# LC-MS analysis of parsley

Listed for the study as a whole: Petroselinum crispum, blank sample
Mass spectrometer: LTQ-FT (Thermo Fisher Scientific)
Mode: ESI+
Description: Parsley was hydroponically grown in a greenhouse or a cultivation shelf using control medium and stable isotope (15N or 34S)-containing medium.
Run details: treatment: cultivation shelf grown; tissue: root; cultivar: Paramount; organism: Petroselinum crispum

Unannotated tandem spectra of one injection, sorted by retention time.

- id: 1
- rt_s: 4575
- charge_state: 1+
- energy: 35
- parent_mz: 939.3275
|mz|RelativeIntensity|
|---:|---:|
|480.4782|45|
|511.3167|35|
|557.5631|32|
|674.5434|48|
|722.9319|35|
|789.3215|62|
|809.9726|60|
|896.9076|32|
|921.4547|100|
|922.7896|52|
END

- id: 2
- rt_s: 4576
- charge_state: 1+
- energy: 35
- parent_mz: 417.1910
|mz|RelativeIntensity|
|---:|---:|
|203.0987|43|
|213.1161|37|
|227.1851|45|
|241.1600|53|
|245.1713|47|
|329.2202|41|
|333.1249|100|
|357.2186|51|
|389.2024|51|
|399.2247|80|
END

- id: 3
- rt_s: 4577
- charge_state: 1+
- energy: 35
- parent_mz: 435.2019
|mz|RelativeIntensity|
|---:|---:|
|205.1347|19|
|245.1996|29|
|259.2161|25|
|293.1463|24|
|309.2123|63|
|339.2365|35|
|347.2604|60|
|375.3186|34|
|389.2517|22|
|417.4003|100|
END

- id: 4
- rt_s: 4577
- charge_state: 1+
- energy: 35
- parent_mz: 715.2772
|mz|RelativeIntensity|
|---:|---:|
|310.9269|30|
|323.1687|69|
|324.0822|32|
|326.2288|87|
|520.2907|29|
|567.4406|37|
|585.0276|30|
|690.9135|35|
|696.6769|100|
|697.5007|95|
END

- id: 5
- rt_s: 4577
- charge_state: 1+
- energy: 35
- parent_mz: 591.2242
|mz|RelativeIntensity|
|---:|---:|
|189.0875|18|
|203.0583|17|
|205.0767|14|
|247.0725|100|
|265.0671|6|
|295.0990|11|
|325.2156|9|
|327.2101|60|
|572.7306|10|
|573.3432|8|
END

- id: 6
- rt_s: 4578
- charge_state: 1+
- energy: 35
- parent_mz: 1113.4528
|mz|RelativeIntensity|
|---:|---:|
|575.3594|31|
|723.4171|33|
|725.4630|34|
|741.3989|38|
|769.4001|47|
|919.4491|100|
|937.4376|92|
|1069.5242|35|
|1085.5266|44|
|1095.5109|40|
END

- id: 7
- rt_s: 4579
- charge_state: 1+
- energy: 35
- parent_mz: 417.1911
|mz|RelativeIntensity|
|---:|---:|
|203.0931|42|
|213.1259|38|
|227.2024|38|
|241.2242|53|
|245.1379|56|
|329.2354|42|
|333.1638|100|
|357.2397|48|
|389.3246|46|
|399.3161|74|
END

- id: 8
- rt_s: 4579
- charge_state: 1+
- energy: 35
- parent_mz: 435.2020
|mz|RelativeIntensity|
|---:|---:|
|205.1138|23|
|245.2505|27|
|259.1533|32|
|293.1491|22|
|309.2094|58|
|339.3072|27|
|347.2633|58|
|375.2759|30|
|389.3094|26|
|417.3684|100|
END

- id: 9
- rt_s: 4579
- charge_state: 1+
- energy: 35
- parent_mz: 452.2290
|mz|RelativeIntensity|
|---:|---:|
|167.0703|7|
|273.0361|7|
|295.0920|5|
|301.2585|7|
|311.3829|25|
|319.0511|4|
|384.8525|4|
|417.3404|46|
|434.2679|80|
|434.9539|100|
END

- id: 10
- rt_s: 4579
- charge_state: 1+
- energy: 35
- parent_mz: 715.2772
|mz|RelativeIntensity|
|---:|---:|
|409.2957|26|
|473.5317|23|
|498.3676|30|
|500.8517|17|
|507.6709|20|
|569.1789|26|
|579.5358|21|
|587.5215|45|
|697.3979|100|
|698.4278|35|
END

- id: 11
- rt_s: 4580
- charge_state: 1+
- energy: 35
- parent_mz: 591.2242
|mz|RelativeIntensity|
|---:|---:|
|189.1361|13|
|201.0652|8|
|205.0071|21|
|205.9280|9|
|247.0942|100|
|248.1169|58|
|327.2495|38|
|328.2412|42|
|418.3190|8|
|574.3012|14|
END

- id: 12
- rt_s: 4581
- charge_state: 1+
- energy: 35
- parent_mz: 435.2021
|mz|RelativeIntensity|
|---:|---:|
|205.1395|21|
|245.2090|25|
|259.2102|18|
|293.1768|18|
|309.2082|57|
|339.2881|22|
|347.1827|36|
|389.2730|20|
|399.2375|14|
|417.2041|100|
END

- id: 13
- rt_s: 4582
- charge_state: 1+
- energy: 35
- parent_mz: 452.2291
|mz|RelativeIntensity|
|---:|---:|
|184.0485|9|
|311.3593|27|
|348.4276|8|
|374.4018|11|
|388.7090|10|
|408.3361|11|
|424.5181|13|
|429.3994|15|
|434.4095|100|
|435.2231|28|
END

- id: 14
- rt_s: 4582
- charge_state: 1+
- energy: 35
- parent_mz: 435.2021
|mz|RelativeIntensity|
|---:|---:|
|205.1479|20|
|245.2331|21|
|293.0807|22|
|309.1588|63|
|339.2365|17|
|347.2485|27|
|375.2926|15|
|389.2942|16|
|417.2540|100|
|418.3850|30|
END

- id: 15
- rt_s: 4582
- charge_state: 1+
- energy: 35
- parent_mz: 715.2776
|mz|RelativeIntensity|
|---:|---:|
|327.2465|57|
|473.2310|30|
|520.6165|31|
|528.1651|29|
|587.3765|32|
|685.0477|46|
|697.2728|100|
|698.1944|85|
|700.3506|31|
|706.2712|28|
END

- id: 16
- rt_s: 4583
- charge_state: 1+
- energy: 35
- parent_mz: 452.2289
|mz|RelativeIntensity|
|---:|---:|
|259.2258|25|
|301.1655|17|
|311.3468|100|
|375.3480|31|
|417.1626|24|
|420.3391|20|
|424.1927|61|
|433.4759|27|
|434.3091|87|
|435.2019|65|
END

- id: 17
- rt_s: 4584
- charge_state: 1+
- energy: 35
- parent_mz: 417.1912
|mz|RelativeIntensity|
|---:|---:|
|203.1720|33|
|227.1014|51|
|241.1977|59|
|245.1657|65|
|281.1080|33|
|329.2308|68|
|333.1077|100|
|357.2295|75|
|389.2455|53|
|399.2172|93|
END

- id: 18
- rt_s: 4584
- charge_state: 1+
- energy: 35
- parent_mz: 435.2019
|mz|RelativeIntensity|
|---:|---:|
|205.1437|27|
|245.2209|17|
|259.2096|21|
|309.1367|71|
|347.2486|25|
|375.1450|19|
|389.3218|20|
|407.3164|18|
|417.2881|100|
|418.2259|50|
END

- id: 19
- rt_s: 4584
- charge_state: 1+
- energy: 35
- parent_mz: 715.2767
|mz|RelativeIntensity|
|---:|---:|
|311.1236|13|
|326.2454|14|
|474.3901|18|
|569.4018|16|
|579.5098|15|
|581.5570|16|
|697.6162|16|
|698.4734|100|
|699.5173|13|
|706.2579|19|
END

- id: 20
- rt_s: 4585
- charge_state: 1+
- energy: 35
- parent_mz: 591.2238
|mz|RelativeIntensity|
|---:|---:|
|203.0634|22|
|204.1646|13|
|205.0373|19|
|206.0886|14|
|247.1077|100|
|248.1343|42|
|296.2024|13|
|327.1724|48|
|328.2189|43|
|573.7714|14|
END

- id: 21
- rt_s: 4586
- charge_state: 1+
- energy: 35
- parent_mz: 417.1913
|mz|RelativeIntensity|
|---:|---:|
|203.1955|29|
|227.1739|40|
|241.1527|54|
|245.1298|63|
|281.2014|33|
|329.2300|61|
|333.1560|100|
|357.1841|69|
|389.2474|45|
|399.2242|88|
END

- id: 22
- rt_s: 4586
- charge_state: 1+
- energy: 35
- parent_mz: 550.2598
|mz|RelativeIntensity|
|---:|---:|
|326.2462|5|
|344.2515|5|
|372.3220|100|
|403.3483|63|
|421.2877|35|
|475.3461|23|
|531.3120|5|
|532.3390|13|
END

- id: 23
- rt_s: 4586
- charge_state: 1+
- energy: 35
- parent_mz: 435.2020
|mz|RelativeIntensity|
|---:|---:|
|205.1961|25|
|245.2818|28|
|309.2100|65|
|310.1973|23|
|339.2888|24|
|389.3321|24|
|403.2995|48|
|404.3821|36|
|417.2171|99|
|418.3078|100|
END

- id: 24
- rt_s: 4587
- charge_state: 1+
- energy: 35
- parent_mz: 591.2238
|mz|RelativeIntensity|
|---:|---:|
|203.0078|20|
|204.1329|16|
|205.0882|15|
|247.0688|100|
|248.0826|63|
|327.2606|40|
|328.3141|28|
|573.9289|35|
|582.5716|9|
|583.2434|9|
END

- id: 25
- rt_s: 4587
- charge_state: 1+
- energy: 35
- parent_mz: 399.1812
|mz|RelativeIntensity|
|---:|---:|
|167.0913|22|
|209.1277|50|
|223.2761|48|
|227.1148|49|
|241.2069|60|
|303.2516|28|
|311.2513|50|
|339.2812|30|
|353.2619|33|
|381.3642|100|
END

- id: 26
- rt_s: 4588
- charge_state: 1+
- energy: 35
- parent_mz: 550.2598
|mz|RelativeIntensity|
|---:|---:|
|326.1863|6|
|344.2986|4|
|372.3075|100|
|403.2775|73|
|421.2628|33|
|475.3184|20|
|532.2944|10|
END

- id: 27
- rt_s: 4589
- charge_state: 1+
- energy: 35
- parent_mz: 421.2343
|mz|RelativeIntensity|
|---:|---:|
|279.1004|91|
|393.3607|100|
|403.3648|5|
END

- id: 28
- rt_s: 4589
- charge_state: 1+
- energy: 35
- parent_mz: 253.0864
|mz|RelativeIntensity|
|---:|---:|
|128.9080|14|
|151.0257|100|
|175.0162|11|
|176.9902|4|
|197.1234|7|
|207.0374|5|
|225.1601|15|
|235.0724|30|
|238.0564|12|
END

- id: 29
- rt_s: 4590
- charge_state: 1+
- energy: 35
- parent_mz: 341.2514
|mz|RelativeIntensity|
|---:|---:|
|135.0938|4|
|247.2912|5|
|322.7857|6|
|323.3867|100|
END

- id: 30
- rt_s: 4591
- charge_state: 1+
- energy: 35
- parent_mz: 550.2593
|mz|RelativeIntensity|
|---:|---:|
|326.3214|5|
|372.3025|90|
|403.2852|100|
|421.3192|37|
|475.2095|21|
|532.3531|13|
END

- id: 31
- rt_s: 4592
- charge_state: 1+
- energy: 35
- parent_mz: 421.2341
|mz|RelativeIntensity|
|---:|---:|
|279.0904|84|
|393.3235|100|
|403.3110|5|
END

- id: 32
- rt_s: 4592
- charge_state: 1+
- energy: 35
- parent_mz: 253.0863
|mz|RelativeIntensity|
|---:|---:|
|98.8758|5|
|128.9804|11|
|151.0191|100|
|174.9922|11|
|177.0323|11|
|179.0664|4|
|197.1581|8|
|225.1829|13|
|235.2150|25|
|238.1996|17|
END

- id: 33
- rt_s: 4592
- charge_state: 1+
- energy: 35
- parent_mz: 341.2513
|mz|RelativeIntensity|
|---:|---:|
|135.0657|4|
|247.2448|5|
|323.2435|100|
END

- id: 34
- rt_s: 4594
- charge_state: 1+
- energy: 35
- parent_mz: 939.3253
|mz|RelativeIntensity|
|---:|---:|
|425.1873|61|
|487.2233|100|
|528.5819|77|
|564.5247|72|
|695.1172|97|
|727.1722|72|
|746.5161|67|
|791.4609|66|
|892.3264|67|
|894.0314|67|
END

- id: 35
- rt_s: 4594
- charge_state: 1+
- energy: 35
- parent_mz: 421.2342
|mz|RelativeIntensity|
|---:|---:|
|279.1577|87|
|393.3375|100|
END

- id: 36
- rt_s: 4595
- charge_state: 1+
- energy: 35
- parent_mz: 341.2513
|mz|RelativeIntensity|
|---:|---:|
|120.9910|4|
|247.2876|5|
|323.2945|100|
END

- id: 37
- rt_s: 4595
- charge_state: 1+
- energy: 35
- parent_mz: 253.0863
|mz|RelativeIntensity|
|---:|---:|
|98.8557|6|
|128.9317|11|
|150.9308|100|
|174.9337|15|
|176.9117|14|
|179.0701|5|
|207.1115|6|
|225.1358|13|
|235.1457|22|
|238.1054|19|
END

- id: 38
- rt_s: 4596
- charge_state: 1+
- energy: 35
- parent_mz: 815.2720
|mz|RelativeIntensity|
|---:|---:|
|479.5463|31|
|553.1662|71|
|575.4105|29|
|659.6931|32|
|667.2974|53|
|676.7399|62|
|695.1310|76|
|796.5062|88|
|797.4528|100|
|806.4976|38|
END

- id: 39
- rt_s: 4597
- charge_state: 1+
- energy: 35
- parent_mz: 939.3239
|mz|RelativeIntensity|
|---:|---:|
|536.3326|24|
|631.5392|27|
|697.8356|29|
|705.5797|29|
|742.8543|35|
|760.9286|27|
|792.5803|47|
|895.7766|64|
|920.5250|33|
|921.6932|100|
END

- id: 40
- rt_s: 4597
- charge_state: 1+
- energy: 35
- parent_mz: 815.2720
|mz|RelativeIntensity|
|---:|---:|
|241.2158|66|
|548.8821|50|
|553.1529|100|
|640.4230|33|
|659.4616|40|
|677.0918|52|
|750.8300|40|
|797.4420|72|
|798.5402|94|
|806.9465|54|
END

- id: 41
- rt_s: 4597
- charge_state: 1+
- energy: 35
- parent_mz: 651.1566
|mz|RelativeIntensity|
|---:|---:|
|271.0710|100|
|433.2521|9|
|519.1964|69|
|565.1457|5|
|633.5364|6|
END

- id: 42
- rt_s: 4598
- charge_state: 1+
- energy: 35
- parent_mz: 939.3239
|mz|RelativeIntensity|
|---:|---:|
|450.3822|68|
|505.3851|64|
|612.7936|55|
|686.1412|69|
|793.0327|60|
|793.9142|60|
|820.5035|83|
|852.9941|55|
|880.1721|74|
|922.6165|100|
END

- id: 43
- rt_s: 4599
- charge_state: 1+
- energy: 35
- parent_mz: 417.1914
|mz|RelativeIntensity|
|---:|---:|
|157.0073|37|
|203.0504|29|
|213.1894|34|
|241.1529|47|
|245.2436|33|
|329.3424|31|
|333.0814|91|
|357.3315|33|
|389.3037|43|
|399.2418|100|
END

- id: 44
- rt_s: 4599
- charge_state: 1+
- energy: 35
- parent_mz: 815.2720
|mz|RelativeIntensity|
|---:|---:|
|443.4041|45|
|553.1982|59|
|581.5604|37|
|628.7750|53|
|667.3420|91|
|677.3398|81|
|694.6673|44|
|789.0781|44|
|796.5637|100|
|797.6280|82|
END

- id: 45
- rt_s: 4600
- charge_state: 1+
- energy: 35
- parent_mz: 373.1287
|mz|RelativeIntensity|
|---:|---:|
|160.9937|14|
|165.0400|34|
|182.9959|32|
|187.0329|51|
|205.0332|82|
|234.0791|28|
|314.2469|15|
|341.3771|46|
|355.2379|38|
|356.3895|100|
END

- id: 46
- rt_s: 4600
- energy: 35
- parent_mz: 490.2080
|mz|RelativeIntensity|
|---:|---:|
|251.2430|19|
|309.1375|31|
|336.2194|26|
|372.3627|30|
|373.0928|37|
|397.1818|48|
|434.3135|18|
|443.0902|32|
|471.4835|100|
|472.3684|88|
END

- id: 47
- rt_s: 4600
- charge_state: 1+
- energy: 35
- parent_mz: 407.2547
|mz|RelativeIntensity|
|---:|---:|
|347.3168|14|
|361.3394|12|
|362.2753|54|
|375.4069|6|
|379.2484|100|
|389.3684|6|
|390.3899|11|
END

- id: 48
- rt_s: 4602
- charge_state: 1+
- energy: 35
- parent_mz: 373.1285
|mz|RelativeIntensity|
|---:|---:|
|161.0553|18|
|164.9335|46|
|183.0193|42|
|187.0765|60|
|205.0734|100|
|234.1877|32|
|324.3632|18|
|341.2747|50|
|355.1935|39|
|356.3628|85|
END

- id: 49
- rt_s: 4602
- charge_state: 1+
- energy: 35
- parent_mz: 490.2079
|mz|RelativeIntensity|
|---:|---:|
|373.0068|100|
|409.9065|10|
|429.2602|19|
|430.6774|11|
|443.3539|22|
|444.1035|12|
|461.1715|19|
|471.3978|27|
|472.4754|87|
|473.3689|13|
END

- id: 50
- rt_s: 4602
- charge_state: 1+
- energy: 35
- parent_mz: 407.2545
|mz|RelativeIntensity|
|---:|---:|
|347.3366|13|
|361.3156|14|
|362.3787|61|
|375.2867|7|
|379.2638|100|
|389.3625|4|
|390.3690|12|
END

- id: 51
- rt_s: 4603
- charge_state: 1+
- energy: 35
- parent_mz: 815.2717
|mz|RelativeIntensity|
|---:|---:|
|540.0864|22|
|553.5381|32|
|557.6024|24|
|583.3962|38|
|596.3810|26|
|659.4433|23|
|676.7463|61|
|677.4446|43|
|723.8541|21|
|797.2584|100|
END

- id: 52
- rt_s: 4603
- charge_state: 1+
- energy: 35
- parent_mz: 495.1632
|mz|RelativeIntensity|
|---:|---:|
|185.0709|13|
|187.0432|13|
|205.1271|16|
|373.0596|7|
|395.1214|100|
|451.2629|11|
END

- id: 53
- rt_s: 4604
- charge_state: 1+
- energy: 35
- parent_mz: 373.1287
|mz|RelativeIntensity|
|---:|---:|
|132.8995|16|
|160.9887|12|
|164.9576|41|
|183.0230|38|
|187.1061|56|
|205.0702|100|
|234.1602|30|
|341.3446|51|
|355.2753|22|
|356.3811|87|
END

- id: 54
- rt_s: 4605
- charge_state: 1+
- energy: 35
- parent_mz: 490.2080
|mz|RelativeIntensity|
|---:|---:|
|183.0603|25|
|204.8587|35|
|315.7669|18|
|345.3820|19|
|346.2546|31|
|352.8920|18|
|372.9633|100|
|392.3529|25|
|415.0956|45|
|472.4901|83|
END

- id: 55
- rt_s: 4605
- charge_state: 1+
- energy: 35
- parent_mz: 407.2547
|mz|RelativeIntensity|
|---:|---:|
|347.3929|13|
|361.3369|12|
|362.2827|61|
|375.3583|6|
|379.2737|100|
|390.3656|13|
END

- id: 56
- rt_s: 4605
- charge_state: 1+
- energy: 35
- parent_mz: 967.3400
|mz|RelativeIntensity|
|---:|---:|
|464.9142|26|
|677.3154|24|
|693.5457|28|
|765.5809|28|
|769.8701|28|
|819.5065|42|
|890.7269|49|
|892.1795|36|
|930.3726|33|
|949.5454|100|
END

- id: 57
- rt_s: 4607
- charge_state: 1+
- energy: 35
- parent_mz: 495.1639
|mz|RelativeIntensity|
|---:|---:|
|161.0357|4|
|165.0556|5|
|185.0226|12|
|187.0717|13|
|205.1289|13|
|373.0443|6|
|395.1020|100|
|451.1851|11|
END

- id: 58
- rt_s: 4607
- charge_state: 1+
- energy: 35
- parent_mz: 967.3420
|mz|RelativeIntensity|
|---:|---:|
|402.2193|56|
|631.3345|100|
|643.2273|58|
|663.4844|45|
|680.3845|49|
|694.3406|69|
|873.4980|57|
|878.5396|56|
|922.4915|53|
|937.1771|64|
END

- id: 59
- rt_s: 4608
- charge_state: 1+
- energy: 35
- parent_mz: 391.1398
|mz|RelativeIntensity|
|---:|---:|
|148.8926|39|
|279.0490|17|
|330.3374|26|
|341.3083|100|
|342.2677|17|
|358.3374|22|
|359.2923|47|
|362.2718|42|
|372.4554|65|
|373.2578|66|
END

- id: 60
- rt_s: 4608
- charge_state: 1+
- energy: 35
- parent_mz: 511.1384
|mz|RelativeIntensity|
|---:|---:|
|300.9214|13|
|335.1801|12|
|409.1709|16|
|411.1094|100|
|435.3868|19|
|447.3289|19|
|492.4621|28|
|493.4252|64|
|494.5522|11|
|498.1934|10|
END

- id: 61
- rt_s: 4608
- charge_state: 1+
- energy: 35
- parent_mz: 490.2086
|mz|RelativeIntensity|
|---:|---:|
|275.0667|16|
|373.2600|33|
|374.1321|13|
|427.1430|20|
|445.3138|100|
|447.3566|20|
|462.6810|22|
|472.5722|24|
|473.3332|81|
|481.8708|25|
END

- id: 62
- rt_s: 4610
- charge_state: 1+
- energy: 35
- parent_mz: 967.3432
|mz|RelativeIntensity|
|---:|---:|
|615.5454|29|
|652.6399|40|
|725.5637|48|
|732.5305|46|
|802.4511|42|
|909.3681|29|
|913.5327|76|
|922.6057|40|
|935.7908|100|
|949.8380|33|
END

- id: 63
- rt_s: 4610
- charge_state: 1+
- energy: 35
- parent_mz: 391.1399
|mz|RelativeIntensity|
|---:|---:|
|149.0306|24|
|330.3052|66|
|341.2519|87|
|342.2363|13|
|358.2998|37|
|359.3068|33|
|362.3426|100|
|363.2317|17|
|372.4496|99|
|373.3191|73|
END

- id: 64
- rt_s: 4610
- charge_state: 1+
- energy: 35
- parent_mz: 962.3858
|mz|RelativeIntensity|
|---:|---:|
|565.6653|49|
|618.5466|30|
|744.4780|100|
|746.0365|53|
|798.1969|30|
|823.3544|45|
|842.4136|30|
|899.6206|32|
|944.3689|30|
|946.0107|25|
END

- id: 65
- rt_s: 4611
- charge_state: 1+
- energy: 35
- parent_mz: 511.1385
|mz|RelativeIntensity|
|---:|---:|
|301.2679|10|
|307.8790|18|
|331.2242|15|
|373.2294|20|
|395.1141|19|
|411.1541|100|
|451.2769|10|
|492.3243|28|
|493.3694|9|
|502.2863|9|
END

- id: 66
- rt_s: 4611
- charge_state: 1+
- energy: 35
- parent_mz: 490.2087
|mz|RelativeIntensity|
|---:|---:|
|153.1900|10|
|275.1035|17|
|355.3338|15|
|373.8800|35|
|418.9190|12|
|431.3327|11|
|445.3928|37|
|450.2649|15|
|473.1311|100|
|481.9997|18|
END

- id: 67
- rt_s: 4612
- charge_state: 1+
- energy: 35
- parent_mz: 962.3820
|mz|RelativeIntensity|
|---:|---:|
|663.6541|37|
|709.2175|31|
|731.4572|37|
|750.3574|39|
|857.5394|37|
|879.4445|100|
|897.5866|23|
|943.1396|39|
|945.0125|37|
|952.6561|53|
END

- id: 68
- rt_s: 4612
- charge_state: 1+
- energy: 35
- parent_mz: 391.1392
|mz|RelativeIntensity|
|---:|---:|
|148.9588|14|
|330.2621|45|
|341.2804|71|
|358.4019|14|
|359.3488|37|
|362.3086|100|
|363.3203|29|
|372.3441|78|
|373.2527|52|
|374.3712|15|
END

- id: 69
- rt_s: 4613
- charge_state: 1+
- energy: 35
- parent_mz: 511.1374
|mz|RelativeIntensity|
|---:|---:|
|258.0332|5|
|300.9030|5|
|323.1323|5|
|362.8339|5|
|411.1433|100|
|440.7489|7|
|473.8226|7|
|481.0805|9|
|493.3490|22|
|501.7368|5|
END

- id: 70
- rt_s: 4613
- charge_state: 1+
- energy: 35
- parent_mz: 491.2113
|mz|RelativeIntensity|
|---:|---:|
|275.0710|12|
|351.4154|12|
|401.3246|13|
|426.8155|14|
|445.4590|100|
|462.6993|33|
|472.3628|35|
|473.3300|84|
|474.1993|15|
|482.9694|12|
END

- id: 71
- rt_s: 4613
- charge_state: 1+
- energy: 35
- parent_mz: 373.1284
|mz|RelativeIntensity|
|---:|---:|
|165.9696|13|
|188.1212|18|
|205.0943|30|
|206.0940|27|
|234.0897|38|
|314.3213|14|
|324.3602|13|
|341.2843|45|
|356.2787|100|
|357.3600|28|
END

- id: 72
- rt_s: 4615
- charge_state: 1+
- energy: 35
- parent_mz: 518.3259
|mz|RelativeIntensity|
|---:|---:|
|184.0667|29|
|500.3826|100|
END

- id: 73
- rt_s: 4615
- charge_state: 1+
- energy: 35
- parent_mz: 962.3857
|mz|RelativeIntensity|
|---:|---:|
|571.4486|34|
|572.1684|23|
|717.2604|23|
|772.4079|20|
|797.5554|30|
|817.6691|23|
|830.1613|41|
|842.4913|100|
|843.4391|30|
|917.1431|26|
END

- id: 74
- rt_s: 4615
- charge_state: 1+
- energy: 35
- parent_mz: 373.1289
|mz|RelativeIntensity|
|---:|---:|
|187.0783|17|
|188.1283|28|
|205.0439|35|
|206.0585|32|
|234.2185|34|
|314.3850|19|
|324.2665|31|
|341.2766|41|
|356.3047|100|
|357.3656|23|
END

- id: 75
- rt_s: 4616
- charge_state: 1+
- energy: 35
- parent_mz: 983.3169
|mz|RelativeIntensity|
|---:|---:|
|516.4573|58|
|546.6700|34|
|742.8503|37|
|836.2008|40|
|854.4196|100|
|923.7577|34|
|942.9429|61|
|961.8768|72|
|964.6605|58|
|965.4099|58|
END

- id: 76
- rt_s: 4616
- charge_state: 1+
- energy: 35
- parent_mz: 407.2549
|mz|RelativeIntensity|
|---:|---:|
|347.3194|11|
|348.3907|11|
|361.3340|11|
|362.3259|58|
|363.4080|54|
|375.2928|8|
|379.2881|100|
|380.2746|85|
|390.3188|22|
|391.3271|10|
END

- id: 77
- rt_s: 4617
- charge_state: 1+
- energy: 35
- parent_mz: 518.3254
|mz|RelativeIntensity|
|---:|---:|
|184.0644|33|
|500.4374|100|
END

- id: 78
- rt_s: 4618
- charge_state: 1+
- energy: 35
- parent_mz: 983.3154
|mz|RelativeIntensity|
|---:|---:|
|372.4504|75|
|435.1837|54|
|436.2522|65|
|499.3751|70|
|501.5475|59|
|675.3320|49|
|818.1450|80|
|853.4840|100|
|871.5961|96|
|965.7708|70|
END

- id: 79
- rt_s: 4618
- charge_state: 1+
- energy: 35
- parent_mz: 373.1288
|mz|RelativeIntensity|
|---:|---:|
|165.0857|17|
|187.0216|17|
|188.0915|26|
|204.9967|33|
|206.1230|43|
|234.1291|25|
|324.2140|17|
|341.3359|40|
|356.3449|100|
|357.3264|21|
END

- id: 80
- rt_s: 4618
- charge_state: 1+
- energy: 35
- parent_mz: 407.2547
|mz|RelativeIntensity|
|---:|---:|
|347.3146|14|
|348.3986|8|
|362.3402|52|
|363.3241|37|
|375.3004|8|
|376.3997|4|
|379.3355|100|
|380.3630|61|
|390.3897|17|
|391.3860|7|
END

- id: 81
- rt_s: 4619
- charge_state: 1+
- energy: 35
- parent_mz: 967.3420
|mz|RelativeIntensity|
|---:|---:|
|483.8495|20|
|518.0574|16|
|621.3058|17|
|633.5391|22|
|661.4959|42|
|820.5899|16|
|839.0117|59|
|931.6558|48|
|949.4282|23|
|950.5208|100|
END

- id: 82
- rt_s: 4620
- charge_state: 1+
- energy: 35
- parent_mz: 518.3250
|mz|RelativeIntensity|
|---:|---:|
|183.9901|30|
|500.3870|100|
END

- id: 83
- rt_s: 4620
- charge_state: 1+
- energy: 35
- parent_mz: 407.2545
|mz|RelativeIntensity|
|---:|---:|
|347.3008|12|
|348.3770|9|
|361.3289|11|
|362.3452|63|
|363.3044|39|
|375.2572|8|
|379.2676|100|
|380.3436|68|
|390.3023|19|
|391.2799|8|
END

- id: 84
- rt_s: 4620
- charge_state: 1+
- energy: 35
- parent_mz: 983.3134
|mz|RelativeIntensity|
|---:|---:|
|707.4845|38|
|709.9883|89|
|812.3763|34|
|853.3492|80|
|907.8394|44|
|915.3011|55|
|919.1702|38|
|921.2054|100|
|964.4578|89|
|965.4854|34|
END

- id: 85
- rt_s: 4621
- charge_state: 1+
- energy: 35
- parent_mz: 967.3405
|mz|RelativeIntensity|
|---:|---:|
|553.9990|19|
|591.2896|24|
|600.6870|19|
|661.5060|100|
|674.6119|24|
|821.5968|33|
|839.6113|18|
|930.2728|31|
|948.3745|23|
|951.7817|18|
END

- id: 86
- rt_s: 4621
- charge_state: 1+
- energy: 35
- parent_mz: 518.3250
|mz|RelativeIntensity|
|---:|---:|
|184.0711|27|
|271.1248|16|
|500.4444|26|
|501.4783|100|
END

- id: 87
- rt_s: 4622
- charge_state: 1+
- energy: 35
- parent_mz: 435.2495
|mz|RelativeIntensity|
|---:|---:|
|403.3581|100|
END

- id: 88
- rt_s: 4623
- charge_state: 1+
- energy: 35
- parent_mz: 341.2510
|mz|RelativeIntensity|
|---:|---:|
|247.2499|6|
|323.2978|100|
END

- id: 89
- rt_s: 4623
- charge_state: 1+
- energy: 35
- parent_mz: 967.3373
|mz|RelativeIntensity|
|---:|---:|
|644.2239|41|
|661.4619|100|
|705.3746|33|
|833.6205|39|
|839.3248|78|
|863.0001|84|
|888.4122|37|
|893.6210|55|
|901.7452|42|
|950.7557|61|
END

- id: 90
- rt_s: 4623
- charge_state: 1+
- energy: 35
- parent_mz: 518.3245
|mz|RelativeIntensity|
|---:|---:|
|184.0837|35|
|185.0906|5|
|271.0549|28|
|433.1517|8|
|500.3522|21|
|501.4204|100|
END

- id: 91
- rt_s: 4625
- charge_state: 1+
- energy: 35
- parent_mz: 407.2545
|mz|RelativeIntensity|
|---:|---:|
|347.2893|13|
|362.3217|53|
|375.3532|6|
|379.2659|100|
|390.3445|12|
END

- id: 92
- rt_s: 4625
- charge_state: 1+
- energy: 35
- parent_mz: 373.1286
|mz|RelativeIntensity|
|---:|---:|
|161.0036|15|
|165.0511|55|
|183.0101|36|
|187.0663|70|
|204.9618|100|
|234.1152|15|
|341.3849|24|
|354.4103|18|
|355.2315|51|
|356.2885|54|
END

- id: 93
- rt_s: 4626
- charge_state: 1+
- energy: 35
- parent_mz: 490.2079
|mz|RelativeIntensity|
|---:|---:|
|182.8803|32|
|328.9915|31|
|367.3052|23|
|372.9985|100|
|398.0115|22|
|434.9705|29|
|471.3531|19|
|472.2694|87|
|473.4622|40|
|480.9191|17|
END

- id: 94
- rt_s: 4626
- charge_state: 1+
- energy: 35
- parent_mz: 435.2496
|mz|RelativeIntensity|
|---:|---:|
|403.2824|100|
END

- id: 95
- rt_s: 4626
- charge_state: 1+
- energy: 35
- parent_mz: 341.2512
|mz|RelativeIntensity|
|---:|---:|
|323.2613|100|
END

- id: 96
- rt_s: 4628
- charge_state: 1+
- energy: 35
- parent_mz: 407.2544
|mz|RelativeIntensity|
|---:|---:|
|347.2566|12|
|361.3362|12|
|362.3032|59|
|375.3702|6|
|379.2754|100|
|390.2966|12|
END

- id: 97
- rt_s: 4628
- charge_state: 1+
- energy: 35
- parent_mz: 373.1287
|mz|RelativeIntensity|
|---:|---:|
|132.9428|17|
|165.0028|50|
|182.9889|35|
|187.1129|60|
|205.0577|100|
|327.2365|22|
|341.3785|35|
|354.3872|28|
|355.2217|59|
|356.3791|61|
END

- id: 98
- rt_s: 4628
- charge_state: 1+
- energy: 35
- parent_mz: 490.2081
|mz|RelativeIntensity|
|---:|---:|
|314.0895|32|
|338.3802|21|
|372.7773|98|
|417.2736|18|
|444.2238|19|
|452.8419|16|
|467.7478|33|
|472.4496|100|
|476.4477|14|
|481.1397|37|
END

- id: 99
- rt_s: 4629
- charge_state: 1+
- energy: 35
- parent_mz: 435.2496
|mz|RelativeIntensity|
|---:|---:|
|403.2920|100|
|417.1070|4|
END

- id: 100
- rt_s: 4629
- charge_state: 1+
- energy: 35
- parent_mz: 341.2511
|mz|RelativeIntensity|
|---:|---:|
|247.3134|5|
|323.2978|100|
END
